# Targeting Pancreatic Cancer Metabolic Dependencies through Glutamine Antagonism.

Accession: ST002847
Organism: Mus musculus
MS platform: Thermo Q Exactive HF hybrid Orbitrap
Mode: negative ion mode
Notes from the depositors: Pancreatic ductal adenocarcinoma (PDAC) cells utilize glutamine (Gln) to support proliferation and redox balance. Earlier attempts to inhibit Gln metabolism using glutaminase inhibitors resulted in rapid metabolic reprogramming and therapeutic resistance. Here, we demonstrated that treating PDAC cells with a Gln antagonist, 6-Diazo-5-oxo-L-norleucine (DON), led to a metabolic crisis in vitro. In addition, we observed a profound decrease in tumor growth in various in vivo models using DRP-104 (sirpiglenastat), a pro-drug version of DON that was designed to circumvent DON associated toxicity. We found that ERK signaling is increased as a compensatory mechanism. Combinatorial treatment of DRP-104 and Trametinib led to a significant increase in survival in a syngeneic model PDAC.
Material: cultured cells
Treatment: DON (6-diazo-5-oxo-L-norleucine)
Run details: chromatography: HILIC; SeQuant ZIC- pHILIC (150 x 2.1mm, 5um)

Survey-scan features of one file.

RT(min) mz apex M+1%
10.87 258.981 3.0e4 -
10.87 78.014 2.7e4 -
10.87 78.026 2.7e4 -
10.90 154.026 1.4e5 -
10.90 165.040 1.2e5 -
10.90 152.994 9.9e4 -
10.90 121.914 8.0e4 -
10.90 214.977 7.8e4 -
10.90 195.003 6.5e4 -
10.90 241.071 6.4e4 -
10.90 160.842 6.1e4 -
10.90 187.060 6.0e4 -
10.90 195.810 5.9e4 -
10.90 140.070 5.9e4 -
10.90 78.012 5.1e4 -
10.90 303.232 4.7e4 -
10.90 157.050 4.4e4 -
10.90 317.992 3.9e4 -
10.90 366.108 3.8e4 -
10.90 322.094 3.7e4 -
10.90 135.028 3.6e4 -
10.90 110.071 3.4e4 -
10.90 88.003 3.0e4 -
10.90 78.000 2.9e4 -
10.90 121.899 2.7e4 -
10.90 173.044 2.6e4 -
10.90 89.038 2.6e4 -
10.90 121.903 2.6e4 -
10.93 172.009 1.4e5 -
10.93 197.807 1.3e5 -
10.93 428.108 6.3e4 -
10.93 306.099 5.4e4 -
10.93 199.804 4.7e4 -
10.93 309.279 3.4e4 -
10.93 256.168 3.3e4 -
10.93 481.113 3.3e4 -
10.93 129.054 3.0e4 -
10.93 254.220 2.9e4 -
10.93 199.169 2.8e4 -
10.93 98.023 2.8e4 -
10.96 118.073 1.8e5 -
10.96 170.964 1.5e5 -
10.96 479.115 1.0e5 -
10.96 121.892 8.9e4 -
10.96 121.870 8.1e4 -
10.96 162.076 7.5e4 -
10.96 100.055 7.1e4 -
10.96 78.022 7.0e4 -
10.96 77.999 6.3e4 -
10.96 78.011 5.8e4 -
10.96 375.152 4.0e4 -
10.96 78.034 3.4e4 -
10.96 188.020 3.1e4 -
10.96 77.988 2.9e4 -
10.96 245.094 2.8e4 -
10.96 216.973 2.7e4 -
10.96 192.987 2.6e4 -
10.98 387.164 1.3e5 -
10.98 298.113 1.2e5 14
10.98 72.008 6.0e4 -
10.98 134.045 3.0e4 -
10.98 420.175 2.7e4 -
11.01 345.937 1.3e5 6
11.01 88.024 1.0e5 -
11.01 603.156 6.6e4 19
11.01 78.021 6.6e4 -
11.01 78.000 6.4e4 -
11.01 93.044 5.7e4 -
11.01 78.010 4.7e4 -
11.01 77.027 3.4e4 -
11.03 132.839 3.1e4 -
11.03 112.050 2.9e4 -
11.05 540.052 1.3e5 17
11.05 88.054 1.2e5 -
11.05 662.099 9.7e4 22
11.05 94.996 9.7e4 -
11.05 163.035 9.6e4 -
11.05 118.027 8.9e4 -
11.05 496.159 7.5e4 26
11.05 347.052 6.1e4 -
11.05 89.041 6.0e4 -
11.05 181.028 5.1e4 -
11.05 271.101 4.6e4 -
11.05 404.013 4.2e4 -
11.05 91.036 3.9e4 -
11.05 374.155 3.7e4 -
11.05 166.092 3.2e4 -
11.05 135.030 3.0e4 -
11.08 424.032 1.7e5 11
11.08 391.092 8.6e4 -
11.08 693.116 5.6e4 -
11.08 157.049 5.6e4 -
11.08 406.021 4.4e4 -
11.08 116.933 4.2e4 -
11.08 114.900 3.5e4 -
11.08 502.009 3.5e4 -
11.08 215.055 3.2e4 -
11.08 341.149 2.9e4 -
11.10 126.904 1.4e5 -
11.10 118.073 8.8e4 -
11.10 121.889 6.7e4 -
11.10 123.926 3.3e4 -
11.10 383.051 2.6e4 -
11.12 766.105 4.9e4 24
11.12 78.021 4.9e4 -
11.12 167.057 3.7e4 -
11.12 116.071 3.5e4 -
11.14 163.111 1.0e5 -
11.14 154.097 6.5e4 -
11.14 185.081 3.8e4 -
11.14 91.037 3.7e4 -
11.14 121.912 3.6e4 -
11.16 368.037 7.6e4 -
11.16 96.976 6.6e4 -
11.18 382.549 1.3e5 -
11.18 94.963 1.0e5 -
11.18 166.015 4.0e4 -
11.18 123.876 4.0e4 -
11.20 210.931 1.7e5 -
11.20 286.911 4.9e4 -
11.20 121.869 4.6e4 -
11.20 77.999 3.6e4 -
11.20 167.057 3.5e4 -
11.20 248.023 3.1e4 -
11.20 111.008 2.8e4 -
11.20 305.063 2.8e4 -
11.22 127.896 1.1e5 -
11.22 215.088 9.4e4 -
11.22 88.054 9.3e4 -
11.22 232.924 8.1e4 -
11.22 88.024 8.0e4 -
11.22 163.110 7.6e4 -
11.22 154.095 4.6e4 -
11.22 118.073 4.0e4 -
11.22 166.091 4.0e4 -
11.22 141.979 3.3e4 -
11.24 202.082 6.8e4 -
11.24 293.009 3.7e4 -
11.24 121.870 3.6e4 -
11.24 111.019 2.6e4 -
11.26 101.023 8.1e4 -
11.26 127.983 4.9e4 -
11.26 78.022 4.4e4 -
11.26 191.055 4.1e4 -
11.26 82.953 3.9e4 -
11.28 141.979 3.7e4 -
11.28 175.060 3.5e4 -
11.31 143.034 4.4e4 -
11.31 173.956 2.8e4 -
11.33 139.006 1.8e5 -
11.33 179.055 1.5e5 -
11.33 85.028 9.1e4 -
11.33 221.800 8.3e4 -
11.33 121.891 6.5e4 -
11.33 195.999 6.2e4 -
11.33 121.913 5.2e4 -
11.33 329.123 4.8e4 -
11.33 225.795 4.5e4 -
11.33 293.018 4.5e4 -
11.33 120.011 3.1e4 -
11.35 231.043 1.3e5 11
11.35 94.996 1.1e5 -
11.35 367.104 1.1e5 14
11.35 361.006 1.1e5 -
11.35 121.870 5.5e4 -
11.35 77.999 5.2e4 -
11.35 116.933 4.4e4 -
11.35 170.020 3.9e4 -
11.35 443.139 3.8e4 -
11.35 78.011 3.6e4 -
11.37 121.052 1.5e5 -
11.37 241.011 1.2e5 -
11.37 223.797 8.8e4 -
11.37 288.075 6.2e4 -
11.37 283.029 5.7e4 -
11.37 78.022 5.5e4 -
11.37 215.066 5.3e4 -
11.37 175.060 4.7e4 -
11.37 632.202 4.4e4 34
11.37 166.092 4.0e4 -
11.37 91.036 4.0e4 -
11.37 168.049 3.9e4 -
11.37 123.926 3.7e4 -
11.37 114.900 3.7e4 -
11.37 224.803 2.9e4 -
11.37 170.019 2.8e4 -
11.40 114.935 1.3e5 -
11.40 164.979 1.2e5 14
11.40 96.976 8.4e4 -
11.40 281.977 4.6e4 -
11.40 309.108 4.5e4 -
11.40 173.045 3.9e4 -
11.40 360.009 2.9e4 -
11.40 95.975 2.6e4 -
11.42 121.872 7.8e4 -
11.42 78.001 7.0e4 -
11.42 325.124 6.6e4 -
11.42 350.039 5.0e4 -
11.42 153.066 3.1e4 -
11.44 121.005 1.3e5 -
11.44 121.894 1.0e5 -
11.44 78.023 7.8e4 -
11.44 77.988 3.4e4 -
11.44 123.926 3.4e4 -
11.44 304.813 3.1e4 -
11.44 130.087 2.8e4 -
11.44 121.938 2.6e4 -
11.44 539.144 2.6e4 -
11.44 319.026 2.6e4 -
11.46 94.996 1.1e5 -
11.46 78.000 7.4e4 -
11.46 344.031 4.2e4 -
11.46 657.123 3.7e4 -
11.46 109.040 3.6e4 -
11.46 129.539 2.7e4 -
11.49 635.139 1.5e5 30
11.49 214.832 9.3e4 -
11.49 121.869 9.3e4 -
11.49 121.915 9.2e4 -
11.49 167.043 8.6e4 -
11.49 487.564 5.3e4 -
11.49 78.034 4.1e4 -
11.49 78.016 3.0e4 -
11.51 254.077 1.2e5 10
11.51 79.956 7.0e4 -
11.51 78.021 5.7e4 -
11.51 177.033 4.3e4 -
11.51 210.088 4.2e4 -
11.51 121.846 2.9e4 -
11.51 203.055 2.7e4 -
11.53 152.533 1.5e5 12
11.53 78.011 6.0e4 -
11.53 77.999 5.7e4 -
11.53 299.024 4.4e4 -
11.53 446.089 3.6e4 -
11.53 228.098 3.3e4 -
11.53 179.045 3.2e4 -
11.53 121.917 3.1e4 -
11.55 613.158 1.1e5 36
11.55 121.890 8.8e4 -
11.55 121.868 8.6e4 -
11.55 121.003 8.3e4 -
11.55 145.028 7.4e4 -
11.55 323.027 6.8e4 -
11.55 306.980 6.3e4 -
11.55 74.023 6.1e4 -
11.55 78.021 5.7e4 -
11.55 173.044 4.5e4 -
11.55 302.099 4.4e4 -
11.55 168.049 4.1e4 -
11.55 292.058 3.7e4 -
11.55 143.045 3.7e4 -
11.55 377.001 3.3e4 -
11.55 121.846 3.0e4 -
11.55 160.006 3.0e4 -
11.55 195.001 2.6e4 -
11.57 453.072 1.6e5 -
11.57 341.108 7.9e4 -
11.57 121.870 7.4e4 -
11.57 121.913 7.2e4 -
11.57 78.000 6.9e4 -
11.57 157.123 4.9e4 -
11.57 315.289 3.8e4 -
11.57 304.814 3.8e4 -
11.57 307.346 3.7e4 -
11.57 91.037 3.4e4 -
11.57 116.070 3.2e4 -
11.57 160.007 2.8e4 -
11.57 195.100 2.8e4 -
11.57 76.957 2.7e4 -
11.57 187.072 2.7e4 -
11.60 77.999 6.2e4 -
11.60 78.022 4.0e4 -
11.60 578.086 3.8e4 -
11.60 121.896 3.2e4 -
11.60 145.050 2.6e4 -
11.62 157.050 3.9e4 -
11.62 185.081 3.4e4 -
11.62 116.034 2.8e4 -
11.64 335.094 9.2e4 -
11.64 125.005 4.3e4 -
11.64 169.097 3.3e4 -
11.64 205.071 3.1e4 -
11.66 154.946 1.8e5 -
11.66 171.005 1.3e5 -
11.66 208.934 1.2e5 -
11.66 215.032 9.9e4 -
11.66 297.972 7.8e4 -
11.66 375.948 7.5e4 -
11.66 121.912 6.7e4 -
11.66 163.999 3.5e4 -
11.68 466.122 8.3e4 19
11.68 249.021 6.8e4 -
11.68 140.071 5.0e4 -
11.68 161.056 4.7e4 -
11.68 111.007 4.2e4 -
11.70 295.092 9.2e4 -
11.70 161.055 4.7e4 -
11.70 91.005 3.8e4 -
11.70 78.966 2.9e4 -
11.70 76.956 2.9e4 -
11.73 306.176 9.4e4 -
11.73 77.997 6.9e4 -
11.73 78.008 5.7e4 -
11.73 475.054 4.4e4 -
11.75 185.081 3.8e4 -
11.75 78.031 3.5e4 -
11.75 113.034 3.2e4 -
11.75 208.019 3.2e4 -
11.75 335.074 3.2e4 -
11.75 77.986 3.1e4 -
11.75 320.009 2.7e4 -
11.77 94.996 1.0e5 -
11.77 315.023 7.0e4 -
11.77 114.055 6.1e4 -
11.77 78.008 5.4e4 -
11.77 216.829 4.1e4 -
11.77 204.050 3.9e4 -
11.77 152.534 3.1e4 -
11.77 497.092 2.9e4 -
11.79 102.073 1.4e5 -
11.79 121.887 1.1e5 -
11.79 152.092 1.0e5 -
11.79 78.018 7.2e4 -
11.79 147.080 7.0e4 -
11.79 121.864 5.9e4 -
11.79 193.034 5.5e4 -
11.79 78.017 4.0e4 -
11.79 77.968 3.5e4 -
11.79 78.007 3.2e4 -
11.79 121.898 3.1e4 -
11.79 78.013 3.0e4 -
11.79 121.906 2.9e4 -
11.79 146.022 2.9e4 -
11.82 304.114 1.2e5 12
11.82 77.997 1.1e5 -
11.82 121.867 1.1e5 -
11.82 265.082 5.2e4 -
11.82 167.056 4.8e4 -
11.82 127.897 4.2e4 -
11.82 386.129 3.6e4 -
11.82 225.998 3.5e4 -
11.82 129.018 3.2e4 -
11.82 353.036 3.1e4 -
11.84 337.062 1.8e5 14
11.84 152.024 1.7e5 -
11.84 77.997 1.1e5 -
11.84 94.962 1.0e5 -
11.84 321.094 9.9e4 -
11.84 151.055 8.9e4 -
11.84 145.628 8.3e4 -
11.84 146.463 8.2e4 -
11.84 357.132 7.2e4 -
11.84 157.122 6.0e4 -
11.84 121.867 5.7e4 -
11.84 359.043 5.6e4 -
11.84 78.031 5.4e4 -
11.84 165.978 5.1e4 -
11.84 331.054 5.0e4 -
11.84 248.022 4.2e4 -
11.84 77.985 4.2e4 -
11.84 468.128 4.1e4 -
11.84 121.933 4.1e4 -
11.84 339.198 3.9e4 -
11.84 182.045 3.5e4 -
11.84 151.061 3.4e4 -
11.84 168.049 3.1e4 -
11.84 121.900 2.7e4 -
11.86 188.961 1.4e5 -
11.86 147.042 1.3e5 -
11.86 200.055 1.2e5 -
11.86 78.020 1.1e5 -
11.86 121.910 1.1e5 -
11.86 121.865 1.0e5 -
11.86 78.008 8.9e4 -
11.86 266.939 6.7e4 -
11.86 247.093 6.4e4 -
11.86 129.018 6.1e4 -
11.86 280.019 5.8e4 -
11.86 382.099 3.9e4 -
11.86 281.983 3.9e4 -
11.86 145.663 3.9e4 -
11.86 146.428 3.8e4 -
11.86 121.844 3.7e4 -
11.86 121.904 3.3e4 -
11.86 142.025 3.1e4 -
11.86 397.987 2.6e4 -
11.86 258.038 2.6e4 -
11.88 121.888 1.4e5 -
11.88 78.019 1.1e5 -
11.88 77.997 1.1e5 -
11.88 121.909 8.7e4 -
11.88 487.547 6.6e4 -
11.88 151.055 6.5e4 -
11.88 188.067 5.2e4 -
11.88 77.986 4.5e4 -
11.88 121.932 3.6e4 -
11.88 184.001 2.7e4 -
11.91 195.999 6.3e4 -
11.91 188.066 5.1e4 -
